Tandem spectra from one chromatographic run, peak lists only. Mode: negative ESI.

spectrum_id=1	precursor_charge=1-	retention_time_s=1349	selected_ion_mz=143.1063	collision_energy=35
<64.0708, 0.03>;
<99.0437, 0.08>;
<106.0344, 0.04>;
<143.1064, 1.00>
//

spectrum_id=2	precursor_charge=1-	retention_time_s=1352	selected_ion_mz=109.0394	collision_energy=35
<55.4370, 0.28>;
<68.0127, 1.00>;
<85.3711, 0.28>;
<105.2982, 0.26>
//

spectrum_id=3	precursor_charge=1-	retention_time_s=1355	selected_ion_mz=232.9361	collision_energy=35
<71.9411, 0.01>;
<91.9633, 0.02>;
<214.9266, 1.00>
//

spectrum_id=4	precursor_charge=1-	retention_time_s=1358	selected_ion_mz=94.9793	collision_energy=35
<58.9705, 0.02>;
<76.9686, 1.00>;
<94.9793, 0.61>
//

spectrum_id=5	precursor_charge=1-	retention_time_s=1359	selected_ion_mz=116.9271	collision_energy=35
<55.0049, 0.01>;
<60.9917, 0.03>;
<73.0280, 0.07>;
<90.0084, 0.01>;
<99.9243, 0.20>;
<116.9271, 1.00>
//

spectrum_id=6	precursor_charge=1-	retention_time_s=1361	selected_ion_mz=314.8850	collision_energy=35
<73.1069, 0.01>;
<177.0473, 0.02>;
<237.9409, 0.01>;
<260.3005, 0.01>;
<274.8933, 0.12>;
<296.8403, 0.03>;
<296.8745, 0.84>;
<314.8846, 1.00>
//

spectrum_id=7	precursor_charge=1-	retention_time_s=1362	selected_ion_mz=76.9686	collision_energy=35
<58.9705, 0.02>;
<59.9658, 0.01>;
<76.9686, 1.00>
//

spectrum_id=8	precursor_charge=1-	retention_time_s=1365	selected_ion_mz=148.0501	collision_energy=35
<53.0969, 0.51>;
<54.5457, 0.46>;
<57.0340, 0.52>;
<57.2621, 0.53>;
<74.7792, 0.55>;
<79.9558, 1.00>;
<83.3242, 0.52>;
<121.0506, 0.73>;
<143.6424, 0.57>
//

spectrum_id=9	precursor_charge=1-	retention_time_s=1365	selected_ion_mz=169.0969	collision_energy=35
<52.9734, 0.02>;
<57.9034, 0.02>;
<59.0915, 0.02>;
<71.0125, 0.04>;
<125.0957, 0.09>;
<169.0970, 1.00>
//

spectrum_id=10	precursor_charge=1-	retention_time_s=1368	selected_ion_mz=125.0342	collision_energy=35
<67.0288, 0.26>;
<68.9303, 0.15>;
<115.0114, 0.15>;
<125.0344, 1.00>
//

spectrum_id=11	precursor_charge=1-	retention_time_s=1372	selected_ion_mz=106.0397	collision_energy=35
<64.0178, 0.11>;
<65.0131, 0.14>;
<106.0397, 1.00>
//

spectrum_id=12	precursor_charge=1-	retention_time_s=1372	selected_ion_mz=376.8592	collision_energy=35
<166.0530, 0.30>;
<237.9383, 0.11>;
<312.2767, 0.12>;
<336.8674, 0.22>;
<376.8588, 1.00>
//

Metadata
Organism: Mus musculus
Mass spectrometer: Thermo Q Exactive Orbitrap
Method: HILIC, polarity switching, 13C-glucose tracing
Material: placenta
Genotype: wild type
Run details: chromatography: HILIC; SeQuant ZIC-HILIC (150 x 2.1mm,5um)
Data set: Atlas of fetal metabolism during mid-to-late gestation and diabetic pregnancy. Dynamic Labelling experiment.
